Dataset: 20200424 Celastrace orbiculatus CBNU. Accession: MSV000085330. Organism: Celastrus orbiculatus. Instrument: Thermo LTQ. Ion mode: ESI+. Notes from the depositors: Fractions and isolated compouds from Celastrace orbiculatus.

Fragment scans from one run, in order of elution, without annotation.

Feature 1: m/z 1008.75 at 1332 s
331.35 4
395.47 4
429.52 7
431.43 8
443.42 7
449.34 60
515.43 7
531.60 10
603.71 10
615.47 5
621.60 46
635.68 5
639.62 72
657.52 100
671.58 10
689.72 9
727.68 47
905.65 8
923.76 61
941.25 12
941.89 61
959.85 6

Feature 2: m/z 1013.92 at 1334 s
729.68 4
730.61 1
767.72 1
945.89 1
951.96 1
963.92 3
965.03 3
969.93 13
970.92 10
981.92 3
982.85 2
995.88 100
996.94 40

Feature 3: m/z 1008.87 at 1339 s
331.31 4
425.30 4
429.52 3
431.45 6
443.39 8
449.34 39
513.50 7
515.44 6
531.48 5
577.62 6
595.62 5
603.47 9
621.56 29
639.55 78
657.55 100
671.73 6
727.57 47
745.88 3
905.88 6
923.70 62
941.75 70
959.85 8

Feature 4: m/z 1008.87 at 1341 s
313.42 8
413.53 6
425.43 7
429.51 6
431.44 7
443.46 5
449.42 59
497.35 5
513.32 7
515.38 9
531.36 5
577.53 10
603.61 9
621.54 36
639.49 96
657.55 100
671.61 7
727.74 64
745.69 5
923.75 70
941.74 79
959.82 6

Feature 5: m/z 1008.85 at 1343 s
331.39 5
405.21 4
413.42 5
449.43 47
481.25 4
515.33 7
531.36 5
577.44 7
595.55 7
603.49 9
621.64 42
639.54 100
653.67 4
657.59 78
671.64 7
727.66 39
745.78 5
887.87 4
905.85 5
923.83 60
941.78 86
959.84 5

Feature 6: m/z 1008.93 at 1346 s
331.45 9
411.58 4
425.27 4
431.46 6
443.46 7
449.45 59
513.59 5
515.36 8
531.35 9
595.68 7
603.55 14
621.48 40
639.58 95
657.54 100
671.65 4
713.82 4
727.63 54
905.79 5
923.77 62
941.73 79
956.00 3
959.77 14

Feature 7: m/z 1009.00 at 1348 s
429.37 10
431.45 11
443.29 8
449.37 54
497.58 7
513.44 12
515.50 10
531.39 13
595.70 12
603.65 8
613.64 5
615.46 6
621.61 52
639.64 100
657.04 7
657.65 100
671.71 10
727.78 31
905.88 5
923.71 83
941.71 96
959.73 15

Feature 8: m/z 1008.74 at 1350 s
331.33 7
389.47 5
405.50 6
425.56 4
429.38 8
443.51 9
449.36 59
515.57 11
533.32 6
615.35 6
621.57 45
639.50 100
657.07 9
657.68 96
689.64 7
727.66 54
905.86 4
923.26 7
923.87 62
941.25 18
941.86 69
959.78 14

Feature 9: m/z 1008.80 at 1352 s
389.21 6
405.31 4
413.22 5
425.46 6
429.41 6
431.45 14
443.50 14
449.32 48
469.33 6
497.38 4
515.34 9
531.30 4
595.48 6
621.50 34
639.52 94
657.58 100
671.60 8
727.65 50
905.76 3
923.79 66
941.70 86
959.85 13

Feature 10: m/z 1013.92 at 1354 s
711.55 2
729.62 5
730.61 1
767.86 2
952.02 1
953.00 1
963.87 4
964.97 2
969.88 13
971.01 7
981.89 2
982.98 1
995.91 100
996.86 41

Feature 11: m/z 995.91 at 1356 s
585.61 11
586.47 2
603.55 6
629.58 30
630.62 8
661.52 2
667.74 17
668.62 4
679.62 7
693.77 3
711.60 100
712.68 19
725.60 2
729.67 17
730.64 3
749.93 3
945.76 7
946.88 2
951.90 51
952.89 15
963.81 13
965.01 5

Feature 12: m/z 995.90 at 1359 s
559.48 3
585.61 11
603.58 6
617.61 2
629.63 24
630.58 5
661.64 5
667.69 20
668.71 4
679.65 9
693.73 4
711.63 100
712.63 26
729.56 15
730.67 5
749.72 3
945.76 8
946.90 3
951.90 61
952.90 17
963.79 15
964.92 5

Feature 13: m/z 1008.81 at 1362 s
331.33 6
413.47 4
429.41 6
443.27 8
449.39 48
451.58 4
497.65 7
513.61 4
515.37 4
531.36 7
577.37 5
595.55 5
603.45 4
621.63 53
639.63 100
657.59 92
671.52 7
727.74 45
905.63 11
923.79 75
941.78 97
959.81 20

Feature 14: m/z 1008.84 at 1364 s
369.27 4
389.31 3
425.49 6
429.52 4
431.45 6
443.39 5
449.32 33
451.43 6
515.33 9
531.22 7
595.59 9
603.59 5
615.40 5
621.59 46
639.52 75
657.53 100
671.39 5
672.09 4
727.72 48
923.84 68
941.67 95
959.92 8

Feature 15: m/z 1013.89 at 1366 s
711.61 1
729.68 5
730.66 1
767.71 2
963.88 6
964.77 2
969.94 14
970.93 7
981.94 3
983.01 1
995.90 100
996.93 35

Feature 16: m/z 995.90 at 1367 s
559.48 4
571.58 2
585.67 9
586.66 3
603.59 5
629.60 29
630.71 6
661.60 3
667.57 18
668.62 7
679.69 3
685.60 2
693.52 2
711.61 100
712.70 16
729.66 17
749.92 2
920.05 2
945.82 9
951.86 44
952.95 19
963.78 13

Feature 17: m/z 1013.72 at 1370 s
729.68 6
951.99 2
963.88 4
964.92 1
969.88 18
971.02 4
981.84 4
995.89 100
996.98 26

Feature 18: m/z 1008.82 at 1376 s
389.53 7
425.44 11
431.37 6
443.40 12
449.46 28
451.29 5
461.78 4
497.37 7
513.53 4
595.56 7
603.38 6
615.44 11
621.58 34
639.52 95
657.55 100
671.47 7
727.70 65
905.70 6
923.76 56
941.76 82
955.62 4
959.78 21

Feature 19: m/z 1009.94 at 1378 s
331.30 11
426.59 11
431.49 10
449.26 32
450.50 18
515.44 13
531.18 6
603.68 9
621.76 15
622.74 18
639.41 17
640.61 64
657.63 58
658.67 58
672.20 7
690.65 8
727.60 20
728.68 51
781.79 15
924.73 80
942.64 100
961.00 10

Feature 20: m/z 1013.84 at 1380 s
711.96 1
729.66 4
767.84 2
919.99 1
945.85 1
952.99 1
963.88 4
964.95 2
970.00 14
971.03 8
981.90 4
995.91 100
996.91 35

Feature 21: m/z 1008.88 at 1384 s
293.20 5
331.34 6
369.32 5
425.39 9
429.63 5
431.31 7
443.45 11
449.34 42
497.44 7
515.41 7
531.33 7
595.59 5
603.54 9
615.54 5
621.60 40
639.64 76
657.60 100
727.55 51
745.54 7
923.70 57
941.75 91
959.71 5

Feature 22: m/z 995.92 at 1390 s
559.60 2
585.69 13
586.59 2
603.38 5
629.61 27
630.67 2
667.71 19
679.60 3
681.64 2
693.73 4
711.59 100
712.68 17
725.50 2
729.60 15
749.83 4
901.90 3
945.86 9
946.92 2
951.90 46
952.88 20
963.92 18
965.03 5

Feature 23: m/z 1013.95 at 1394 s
711.71 1
729.55 5
730.65 2
920.05 1
946.44 3
951.95 3
963.95 3
964.92 2
969.95 15
970.92 6
981.96 2
995.90 100
996.87 46

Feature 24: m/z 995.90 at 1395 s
465.67 2
585.56 12
586.47 2
603.56 4
629.59 29
630.67 5
661.68 2
667.59 16
668.72 4
679.67 6
693.65 3
711.60 100
712.63 26
729.64 20
730.57 4
749.87 3
945.87 5
946.78 2
951.88 60
952.90 23
963.91 18
964.93 5

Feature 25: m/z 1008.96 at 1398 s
413.41 5
425.37 8
429.51 10
443.43 7
449.38 59
463.60 4
469.39 4
497.53 5
515.31 10
531.42 7
595.74 5
621.60 50
639.58 91
653.71 5
657.56 100
671.60 9
727.58 37
905.56 7
923.82 65
941.75 86
955.70 5
959.83 12

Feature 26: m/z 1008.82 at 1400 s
329.30 4
331.28 7
425.31 3
429.44 5
431.48 4
443.51 8
449.44 40
513.43 4
515.37 10
531.41 9
595.69 8
603.70 6
615.47 6
621.64 41
639.49 89
653.51 3
657.55 100
671.59 4
727.71 46
923.75 56
941.69 85
959.78 4

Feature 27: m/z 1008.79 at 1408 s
425.36 3
429.42 7
431.49 10
443.39 10
449.40 36
451.48 4
497.47 7
513.48 4
515.42 8
531.43 5
595.53 6
603.59 5
621.54 40
639.50 89
653.59 4
657.56 100
671.70 8
727.60 52
905.76 4
923.75 69
941.69 84
959.82 7

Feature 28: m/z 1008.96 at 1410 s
331.30 5
389.43 6
413.34 6
429.39 6
431.31 5
443.47 9
449.47 49
451.55 4
513.36 6
515.41 5
531.46 5
585.47 3
595.64 5
603.60 8
621.57 60
639.63 100
657.52 82
671.66 10
727.66 49
923.74 74
941.81 89
959.76 19

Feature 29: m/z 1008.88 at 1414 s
389.45 5
413.32 4
425.46 5
431.38 4
443.36 5
449.36 51
513.44 6
515.52 8
531.35 10
595.54 6
603.52 7
621.66 42
639.58 73
653.71 6
657.63 94
671.57 5
727.57 45
745.67 4
905.77 5
923.84 71
941.67 100
959.80 11

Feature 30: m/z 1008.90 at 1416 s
331.30 7
371.20 4
411.50 5
413.27 4
429.41 6
443.33 12
449.39 54
515.46 10
531.46 8
595.68 5
603.62 9
615.43 4
621.50 42
639.50 89
653.56 5
657.65 100
673.54 4
727.65 40
905.74 5
923.81 77
941.76 95
959.99 5

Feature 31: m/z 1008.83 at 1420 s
331.30 5
405.34 4
429.24 5
431.39 11
443.49 7
449.39 51
495.36 4
497.37 7
513.46 6
515.42 7
531.30 4
577.57 5
603.46 8
621.63 37
639.57 69
657.58 100
671.64 6
727.61 43
745.76 4
923.80 81
941.76 80
959.77 9

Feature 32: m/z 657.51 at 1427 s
229.08 5
245.18 4
287.69 8
313.29 5
331.03 4
333.38 6
343.28 4
389.35 7
425.49 8
443.57 8
449.52 9
467.51 4
487.55 12
491.30 4
497.56 5
513.32 4
531.61 6
577.70 6
595.76 5
613.50 8
621.75 21
639.64 100

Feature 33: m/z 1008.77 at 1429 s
331.35 5
429.38 5
431.44 5
443.48 5
449.40 44
497.37 4
513.41 4
515.33 7
531.42 10
595.69 8
603.62 8
615.50 4
621.62 42
639.54 85
657.55 100
671.67 9
727.73 43
745.75 4
905.69 4
923.82 75
941.72 97
959.73 11

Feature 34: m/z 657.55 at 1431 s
211.18 11
251.39 4
293.19 4
331.38 5
337.36 4
353.39 11
405.45 4
425.50 6
429.48 4
435.59 5
443.58 5
449.42 6
469.43 4
495.57 6
529.47 4
531.19 4
593.38 8
595.49 12
603.59 5
613.63 6
621.67 20
639.49 100

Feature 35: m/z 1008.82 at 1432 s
425.51 5
429.41 5
431.41 7
443.47 8
449.35 56
451.53 4
497.42 4
513.44 5
515.37 9
531.41 8
595.64 6
603.54 6
615.52 4
621.55 46
639.51 79
653.65 5
657.52 100
671.61 6
727.66 49
923.74 65
941.69 94
959.78 10

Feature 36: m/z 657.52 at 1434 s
234.86 3
293.33 2
307.45 2
331.34 6
371.20 3
389.54 5
405.10 3
407.34 3
411.43 2
425.42 4
429.32 8
435.50 4
443.44 12
449.39 5
469.41 3
475.30 3
529.60 3
595.55 4
597.39 4
603.51 6
621.59 29
639.54 100

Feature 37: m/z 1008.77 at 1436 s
331.29 5
425.44 5
429.43 5
431.44 6
443.42 8
449.32 47
513.49 5
515.34 9
531.32 7
577.66 5
595.61 7
603.68 5
621.62 40
639.50 79
653.62 4
657.56 100
671.53 7
727.68 47
745.60 6
923.82 70
941.73 86
959.79 7

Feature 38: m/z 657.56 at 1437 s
211.18 2
253.20 4
301.20 6
322.95 4
329.25 2
423.56 4
425.36 5
427.43 3
429.26 11
431.32 2
443.51 9
449.25 6
469.59 6
487.52 2
513.55 3
531.48 4
533.40 2
565.67 3
595.47 12
603.76 3
621.67 17
639.62 100

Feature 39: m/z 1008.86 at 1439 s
387.46 4
413.45 6
429.47 5
431.43 6
443.45 7
449.31 46
497.46 7
515.38 9
531.36 8
595.52 7
603.56 8
615.37 5
621.55 46
639.52 79
657.54 100
671.52 4
727.62 39
745.77 5
913.73 7
923.71 57
941.67 83
959.77 10

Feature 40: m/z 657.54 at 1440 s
229.20 3
251.20 3
323.33 6
353.17 3
425.43 9
429.57 7
443.52 10
445.37 3
449.42 15
451.21 3
455.07 7
469.50 4
473.36 3
513.49 4
531.42 5
559.51 3
585.51 5
595.50 10
603.56 11
613.37 15
621.65 16
639.62 100

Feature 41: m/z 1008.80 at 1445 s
331.25 6
429.45 11
431.40 8
443.49 8
449.37 45
451.39 5
515.42 9
531.40 7
533.47 4
595.64 6
603.58 7
615.42 4
621.58 43
639.51 93
657.54 98
671.59 6
727.60 51
745.70 5
905.68 6
923.71 75
941.70 100
959.81 11

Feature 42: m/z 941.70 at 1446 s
267.20 3
317.40 5
319.40 5
347.19 2
425.34 8
443.50 4
453.42 2
455.37 4
457.43 2
497.55 3
595.43 2
603.82 3
621.72 21
635.82 3
639.74 18
653.45 4
657.69 10
659.76 2
713.68 2
727.69 43
754.00 4
923.79 100

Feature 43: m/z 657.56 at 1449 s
249.29 5
319.37 3
331.33 4
425.41 5
429.37 9
433.16 5
435.48 3
443.42 10
449.47 11
451.55 6
469.56 9
477.57 5
487.27 9
497.53 3
513.39 5
531.29 6
577.66 5
595.62 6
603.59 7
613.69 8
621.57 22
639.55 100

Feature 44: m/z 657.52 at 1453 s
191.20 3
329.22 3
331.39 7
389.34 5
393.56 4
413.41 4
427.57 3
429.46 5
443.40 12
449.42 7
469.49 3
487.36 6
513.49 7
531.46 4
547.34 4
565.61 4
577.59 5
595.69 11
603.54 3
613.55 6
621.65 24
639.62 100

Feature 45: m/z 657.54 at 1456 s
242.87 3
319.26 3
387.31 3
389.42 4
425.20 7
429.70 3
438.98 3
443.35 13
449.60 6
469.39 4
473.43 4
485.48 2
513.41 4
531.48 5
565.68 6
573.53 2
577.40 7
579.73 5
595.76 15
603.57 9
621.56 20
639.56 100

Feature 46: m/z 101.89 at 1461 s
81.38 83
90.22 100
99.11 10
101.82 3

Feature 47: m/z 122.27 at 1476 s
78.86 1
100.84 1
101.89 100
110.16 11
110.81 15
122.19 1
